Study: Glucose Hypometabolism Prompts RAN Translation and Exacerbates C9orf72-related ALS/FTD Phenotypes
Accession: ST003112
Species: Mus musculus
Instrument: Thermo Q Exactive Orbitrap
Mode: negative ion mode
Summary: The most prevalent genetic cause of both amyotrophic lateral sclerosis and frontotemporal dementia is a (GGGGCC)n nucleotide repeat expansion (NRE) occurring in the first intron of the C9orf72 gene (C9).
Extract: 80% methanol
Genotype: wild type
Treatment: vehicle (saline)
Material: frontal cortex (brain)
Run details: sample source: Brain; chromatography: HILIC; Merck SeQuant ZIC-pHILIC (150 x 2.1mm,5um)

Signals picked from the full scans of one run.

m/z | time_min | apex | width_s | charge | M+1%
171.008 | 6.26 | 1.3e5 | 13 | - | -
217.119 | 6.26 | 8.0e4 | 14 | - | -
173.005 | 6.26 | 4.2e4 | 14 | - | -
258.921 | 6.26 | 3.8e4 | 25 | - | -
359.046 | 6.26 | 2.7e4 | 14 | - | -
451.072 | 6.26 | 2.7e4 | 12 | - | -
473.032 | 6.26 | 2.2e4 | 12 | - | -
336.898 | 6.26 | 2.1e4 | 48 | - | -
92.025 | 6.26 | 2.1e4 | 22 | - | -
277.042 | 6.26 | 1.9e4 | 13 | - | -
533.043 | 6.26 | 1.8e4 | 10 | - | -
380.905 | 6.26 | 1.8e4 | 18 | - | -
192.033 | 6.28 | 1.0e5 | 10 | - | -
135.027 | 6.28 | 6.1e4 | 10 | - | -
375.023 | 6.28 | 3.4e4 | 21 | - | -
198.954 | 6.28 | 2.2e4 | 49 | - | -
119.039 | 6.30 | 4.2e4 | 95 | - | -
239.016 | 6.30 | 2.5e4 | 19 | - | -
157.013 | 6.32 | 5.2e4 | 19 | - | -
315.011 | 6.32 | 3.4e4 | 19 | - | -
134.988 | 6.32 | 3.0e4 | 13 | - | -
321.019 | 6.34 | 1.1e5 | 22 | 1 | 11
128.031 | 6.34 | 2.6e4 | 9 | - | -
336.993 | 6.34 | 2.3e4 | 21 | - | -
148.906 | 6.36 | 6.7e4 | 9 | - | -
98.967 | 6.36 | 6.3e4 | 18 | - | -
212.002 | 6.36 | 3.4e4 | 13 | - | -
132.868 | 6.36 | 1.9e4 | 16 | - | -
96.970 | 6.39 | 2.2e5 | 20 | - | -
170.833 | 6.41 | 9.9e4 | 11 | - | -
168.836 | 6.41 | 6.4e4 | 12 | - | -
172.830 | 6.41 | 5.3e4 | 11 | - | -
289.066 | 6.43 | 2.6e4 | 11 | - | -
207.063 | 6.45 | 5.1e4 | 12 | - | -
328.984 | 6.45 | 1.9e4 | 32 | - | -
146.908 | 6.48 | 2.0e5 | 26 | - | -
178.880 | 6.48 | 2.9e4 | 20 | - | -
220.028 | 6.48 | 2.7e4 | 13 | - | -
263.012 | 6.50 | 2.7e4 | 38 | - | -
193.071 | 6.52 | 4.7e4 | 13 | - | -
